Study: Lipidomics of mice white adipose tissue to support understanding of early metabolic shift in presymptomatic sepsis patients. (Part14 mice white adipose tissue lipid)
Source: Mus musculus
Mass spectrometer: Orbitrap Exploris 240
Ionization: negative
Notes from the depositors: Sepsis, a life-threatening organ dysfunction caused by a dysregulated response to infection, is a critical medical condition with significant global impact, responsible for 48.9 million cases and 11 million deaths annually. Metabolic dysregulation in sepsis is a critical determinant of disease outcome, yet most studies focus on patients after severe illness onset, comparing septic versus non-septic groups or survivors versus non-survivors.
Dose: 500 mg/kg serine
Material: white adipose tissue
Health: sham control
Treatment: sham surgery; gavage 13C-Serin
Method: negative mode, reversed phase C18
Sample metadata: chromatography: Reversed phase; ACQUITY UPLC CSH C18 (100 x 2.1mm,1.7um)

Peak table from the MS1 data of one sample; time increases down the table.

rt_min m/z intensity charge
7.63 593.122 1.9e6 1
7.63 505.051 9.2e5 1
7.63 901.120 7.2e5 -
7.63 938.534 5.2e5 1
7.63 953.096 4.8e5 -
7.63 642.107 2.9e5 -
7.63 860.518 2.8e5 -
7.63 643.105 2.3e5 -
7.64 871.183 2.3e6 1
7.64 820.188 1.9e6 1
7.64 829.194 1.1e6 1
7.64 757.191 1.1e6 1
7.64 445.084 8.5e5 1
7.64 916.165 5.5e5 -
7.64 942.069 4.4e5 -
7.64 857.122 3.4e5 -
7.64 894.169 2.6e5 -
7.64 919.163 2.3e5 1
7.65 890.091 8.6e5 1
7.65 900.120 7.7e5 -
7.65 944.067 5.4e5 -
7.66 952.098 7.5e5 -
7.66 847.087 6.2e5 1
7.66 641.105 4.4e5 -
7.66 828.195 3.1e5 -
7.66 851.083 2.3e5 -
7.67 917.167 5.1e5 1
7.67 915.090 3.9e5 1
7.67 943.069 3.7e5 -
7.68 970.094 5.6e5 -
7.68 880.062 3.4e5 1
7.68 919.101 3.3e5 -
7.68 905.062 3.1e5 -
7.68 972.101 2.7e5 1
7.68 955.093 2.2e5 -
7.69 907.057 2.6e5 -
7.74 219.845 5.6e5 -
7.74 256.955 3.8e5 -
7.74 221.842 3.6e5 -
7.75 205.840 3.4e5 -
7.75 221.025 3.2e5 -
7.75 956.073 2.3e5 1
7.76 206.973 2.1e6 -
7.77 966.103 4.8e5 1
7.77 976.132 2.7e5 1
7.77 225.897 2.2e5 -
7.78 210.950 4.5e5 -
7.78 207.837 3.4e5 -
7.80 844.032 8.6e5 1
7.80 842.034 6.2e5 1
7.80 878.142 2.5e5 -
7.80 914.073 2.2e5 -
7.81 872.119 9.5e5 1
7.81 939.161 4.4e5 1
7.81 610.273 2.4e5 -
7.82 567.088 1.8e6 1
7.82 815.175 5.3e5 1
7.82 600.244 3.5e5 1
7.82 1021.017 3.3e5 1
7.83 879.193 2.0e6 1
7.83 521.082 1.6e6 1
7.83 922.076 1.5e6 1
7.83 932.103 1.5e6 1
7.83 803.105 1.2e6 1
7.83 1028.048 1.0e6 1
7.83 786.528 7.9e5 1
7.83 926.074 6.4e5 1
7.83 896.562 5.4e5 1
7.83 817.161 4.9e5 -
7.83 1032.043 3.9e5 1
7.83 930.133 3.8e5 -
7.83 912.075 2.3e5 -
7.85 1007.148 1.3e6 1
7.85 903.155 6.5e5 -
7.85 1011.127 5.3e5 1
7.85 931.132 4.1e5 -
7.85 929.131 4.0e5 -
7.85 958.533 3.1e5 -
7.85 819.157 2.8e5 -
7.85 956.151 2.6e5 1
7.86 738.508 2.0e6 1
7.86 960.052 6.2e5 1
7.86 904.156 6.1e5 1
7.86 1018.019 3.5e5 1
7.86 493.242 2.3e5 -
7.86 590.215 2.2e5 1
7.87 924.075 1.5e6 1
7.87 1030.047 9.3e5 1
7.87 1038.077 7.1e5 1
7.87 896.186 6.6e5 1
7.87 958.060 5.6e5 1
7.87 1020.017 4.8e5 -
7.87 969.094 4.1e5 -
7.87 971.083 3.2e5 1
7.87 602.241 2.6e5 1
7.87 239.949 2.2e5 -
7.93 1037.088 5.6e5 -
7.93 714.507 4.4e5 -
7.94 1053.153 1.1e6 -
7.94 1092.103 5.2e5 1
7.94 1091.104 4.0e5 -
7.95 1051.152 2.3e6 -
7.95 940.165 3.7e5 -
7.95 1066.207 2.4e5 1
7.95 1102.131 2.2e5 -
7.95 595.123 2.1e5 -
7.96 967.172 3.3e5 -
7.96 1056.096 2.6e5 -
7.96 1064.226 2.6e5 -
7.98 1006.152 5.7e5 -
7.98 1043.174 5.1e5 -
7.98 1146.094 3.2e5 1
7.98 1090.181 2.4e5 -
7.99 1067.068 6.6e5 -
7.99 939.164 5.4e5 -
7.99 998.123 3.6e5 1
7.99 1101.134 2.7e5 -
8.00 1068.066 1.1e6 1
8.00 1119.137 5.0e5 -
8.00 1055.097 4.5e5 -
8.00 1035.155 4.0e5 -
8.00 226.025 3.1e5 -
8.00 1065.212 2.8e5 -
8.01 299.043 1.3e6 -
8.01 1026.198 8.3e5 -
8.01 201.071 6.3e5 -
8.01 1044.177 5.8e5 1
8.01 960.226 5.5e5 -
8.01 787.164 4.9e5 -
8.01 237.812 4.8e5 -
8.01 985.214 4.7e5 1
8.01 672.118 3.9e5 -
8.01 502.859 3.2e5 -
8.02 669.118 2.3e6 1
8.02 952.362 1.6e6 1
8.02 1066.068 8.9e5 -
8.02 976.233 8.7e5 -
8.02 317.072 7.9e5 -
8.02 729.178 7.3e5 -
8.02 863.163 6.1e5 -
8.02 730.178 5.9e5 -
8.02 865.162 4.4e5 1
8.02 1090.105 4.4e5 -
8.02 440.888 3.6e5 -
8.02 1100.132 3.3e5 -
8.02 1028.097 3.0e5 -
8.02 570.846 2.3e5 -
8.03 298.047 2.2e6 -
8.03 508.122 1.3e6 1
8.03 952.336 1.2e6 1
8.03 580.071 1.2e6 -
8.03 877.126 4.5e5 1
8.03 655.159 4.1e5 -
8.03 958.120 3.9e5 -
8.03 1036.152 3.6e5 -
8.03 931.227 3.3e5 -
8.03 988.209 3.3e5 -
8.04 741.160 1.7e6 -
8.04 952.107 1.5e6 -
8.04 1019.221 1.4e6 1
8.04 742.161 1.4e6 -
8.04 952.133 1.3e6 -
8.04 1005.151 9.1e5 -
8.04 288.936 5.6e5 -
8.04 952.072 5.2e5 -
8.04 238.062 3.6e5 -
8.04 238.312 3.6e5 -
8.05 959.227 1.1e6 -
8.05 581.068 1.1e6 -
8.05 938.182 8.3e5 1
8.05 937.182 7.2e5 -
8.05 995.125 6.2e5 1
8.05 227.494 3.8e5 -
8.05 595.100 3.8e5 -
8.06 463.113 1.8e6 1
8.06 877.214 6.7e5 -
8.06 864.163 5.8e5 -
8.06 731.177 5.3e5 -
8.06 832.511 4.5e5 -
8.07 803.197 5.2e5 -
8.07 372.901 4.1e5 -
8.08 795.141 3.8e5 -
8.09 203.074 7.4e5 -
8.09 927.562 4.4e5 -
8.11 654.088 1.2e6 -
8.11 655.087 9.7e5 -
8.11 804.197 4.7e5 -
8.11 227.491 3.3e5 -
8.12 653.088 1.5e6 -
8.12 671.099 1.5e6 1
8.12 745.207 8.2e5 -
8.12 901.179 7.4e5 -
8.12 811.127 7.2e5 -
8.12 1054.153 6.2e5 -
8.12 878.215 5.6e5 -
8.12 888.107 3.1e5 -
8.13 1052.150 2.1e6 -
8.13 796.598 5.7e5 -
8.13 1101.131 3.5e5 1
8.14 865.592 5.5e5 -
8.14 892.171 5.3e5 -
8.14 751.132 4.5e5 -
8.14 595.124 3.7e5 -
8.14 830.583 2.8e5 -
8.15 743.069 1.1e6 -
8.15 745.067 7.5e5 -
8.15 859.184 7.3e5 -
8.15 673.098 5.6e5 -
8.15 813.126 4.7e5 -
8.16 952.179 7.2e5 -
8.16 812.127 4.4e5 -
8.16 993.171 3.9e5 -
8.17 861.183 7.7e5 1
8.17 930.113 7.3e5 -
8.17 227.496 2.4e5 -
8.18 899.183 1.8e6 1
8.18 860.184 8.5e5 -
8.18 921.084 6.9e5 -
8.18 782.494 5.6e5 1
8.18 844.466 4.2e5 1
8.18 916.111 3.2e5 -
8.18 877.159 2.9e5 -
8.18 656.089 2.7e5 -
8.18 946.085 2.5e5 -
8.19 879.194 1.4e6 1
8.19 962.049 7.8e5 1
8.19 969.083 6.4e5 1
8.19 810.565 3.0e5 -
8.19 1000.091 2.8e5 1
8.19 918.206 2.8e5 1
8.19 946.154 2.5e5 -
8.19 1110.111 2.2e5 -
8.20 958.052 1.3e6 1
8.20 920.081 6.6e5 -
8.20 931.110 5.1e5 -
8.20 982.089 3.6e5 -
8.20 1103.056 2.4e5 -
8.22 968.084 6.7e5 -
8.23 1056.044 3.3e5 1
8.23 1055.040 3.1e5 -
8.23 1102.053 2.6e5 -
8.25 1146.094 4.0e5 1
8.25 1132.135 3.2e5 1
8.25 1145.092 3.2e5 -
8.26 814.500 4.1e5 1
8.26 876.468 2.9e5 1
8.26 967.174 2.3e5 -
8.27 794.170 3.9e5 -
8.27 445.084 3.8e5 1
8.27 757.191 3.3e5 1
8.28 892.084 2.3e6 1
8.28 902.113 1.2e6 1
8.28 882.055 8.8e5 1
8.28 1086.129 7.6e5 1
8.28 595.099 4.3e5 -
8.28 596.100 3.0e5 -
8.28 821.188 2.8e5 1
8.28 1131.133 2.7e5 -
8.29 884.053 1.1e6 1
8.29 1085.128 6.3e5 -
8.29 795.166 6.0e5 1
8.29 597.099 2.3e5 -
8.29 878.123 2.1e5 -
8.30 793.170 5.9e5 -
8.30 1062.047 2.2e5 -
8.31 937.181 1.0e6 1
8.31 1069.066 2.7e5 1
8.31 877.122 2.3e5 -
8.32 1064.045 2.6e5 1
8.32 845.165 2.1e5 1
8.33 1005.164 2.3e5 1
8.34 984.041 1.1e6 1
8.34 843.166 2.4e5 -
8.34 957.152 2.3e5 1
8.35 992.072 1.3e6 1
8.35 982.043 9.5e5 1
8.35 963.123 5.6e5 1
8.35 862.092 3.3e5 1
8.35 854.061 3.3e5 1
8.35 852.063 2.8e5 1
8.37 896.152 1.2e6 -
8.37 931.132 8.0e5 -
8.37 1007.148 7.8e5 1
8.37 844.168 2.1e5 -
8.38 929.132 7.0e5 1
8.38 933.124 5.4e5 -
8.38 1010.147 3.7e5 1
8.38 956.152 2.8e5 -
8.40 895.154 2.2e6 -
8.40 803.104 3.3e5 -
8.41 1009.148 6.1e5 -
8.41 897.149 5.4e5 1
8.41 804.105 2.8e5 -
8.41 805.103 2.4e5 1
8.42 952.051 4.4e5 1
8.42 962.082 2.7e5 -
8.42 748.309 2.4e5 1
8.43 817.157 9.1e5 1
8.43 727.108 5.4e5 1
8.44 808.510 7.1e5 1
8.44 870.481 4.6e5 1
8.44 938.468 2.8e5 1
8.45 876.500 2.4e5 1
8.48 953.122 1.3e6 1
8.50 1116.011 5.6e5 1
8.50 863.162 4.2e5 1
8.50 1023.090 2.5e5 1
8.50 1027.161 2.1e5 1
8.51 1107.980 1.2e6 1
8.51 1105.982 7.8e5 1
8.51 1118.009 6.6e5 1
8.51 1097.086 5.4e5 1
8.51 1052.040 5.0e5 1
8.51 1044.010 4.8e5 1
8.51 772.528 4.3e5 1
8.51 1042.014 4.1e5 1
8.51 935.114 3.1e5 1
8.66 1097.952 3.9e5 1
8.66 1095.954 2.6e5 1
8.67 958.056 3.7e5 -
8.68 743.139 1.2e6 -
8.68 745.138 6.4e5 -
8.70 968.083 6.3e5 1
8.70 1018.038 5.0e5 1
8.70 1016.039 3.8e5 1
8.70 567.088 3.1e5 1
8.70 978.112 2.6e5 1
8.70 896.187 2.6e5 1
8.70 1038.091 2.3e5 -
8.71 1026.070 6.7e5 1
8.71 833.189 3.7e5 -
8.71 834.190 3.2e5 1
8.71 959.056 2.9e5 -
8.71 801.127 2.2e5 -
8.72 947.181 7.4e5 1
8.72 960.051 4.3e5 1
8.72 843.167 2.6e5 1
8.73 854.061 4.3e5 1
8.73 869.165 3.9e5 1
8.73 852.063 3.6e5 1
8.73 746.137 3.3e5 -
8.73 922.076 2.9e5 -
8.74 862.092 2.5e5 1
8.76 872.164 2.2e5 -
8.77 709.551 2.5e5 1
8.77 923.078 2.5e5 -
8.78 816.575 5.2e5 1
8.78 932.102 2.2e5 -
8.89 774.325 8.7e5 1
8.89 803.105 5.4e5 1
8.89 929.131 4.9e5 1
8.89 1007.147 4.6e5 1
8.89 1200.121 2.1e5 1
8.91 893.155 1.0e6 1
8.91 219.845 7.4e5 -
8.91 1260.994 3.3e5 1
8.91 992.072 3.2e5 1
8.91 778.320 3.0e5 1
8.91 982.043 2.7e5 1
8.91 261.892 2.6e5 -
8.92 1257.997 8.0e5 1
8.92 1268.026 5.5e5 -
8.92 784.353 3.7e5 1
8.92 1270.025 3.1e5 1
8.92 703.496 2.3e5 1
8.93 995.077 5.2e5 -
8.93 1131.133 3.6e5 1
8.95 1259.995 5.2e5 -
8.95 1013.087 5.1e5 1
8.95 1255.998 4.6e5 1
8.95 1269.026 4.3e5 -
8.95 1266.028 3.8e5 1
8.95 502.138 2.2e5 -
8.96 790.500 5.7e5 1
8.96 852.470 4.0e5 1
8.96 1247.103 3.4e5 1
8.96 920.457 2.4e5 1
8.99 775.596 1.0e6 1
9.01 249.978 8.5e5 -
9.01 235.926 7.8e5 -
9.01 1004.133 4.8e5 1
9.01 239.949 4.4e5 -
9.01 225.897 4.0e5 -
9.01 352.853 3.2e5 -
9.01 231.932 2.6e5 -
9.01 1208.060 2.4e5 1
9.03 461.116 3.6e5 1
9.03 203.087 2.8e5 -
9.04 1021.199 2.0e6 1
9.04 977.171 1.8e6 1
9.04 907.207 1.5e6 1
9.04 945.182 1.5e6 1
9.04 1026.160 1.4e6 1
9.04 943.184 1.3e6 -
9.04 1025.155 1.3e6 -
9.04 944.185 1.3e6 -
9.04 970.203 1.3e6 1
9.04 878.591 3.1e5 1
9.04 889.197 3.1e5 -
9.04 934.204 2.7e5 1
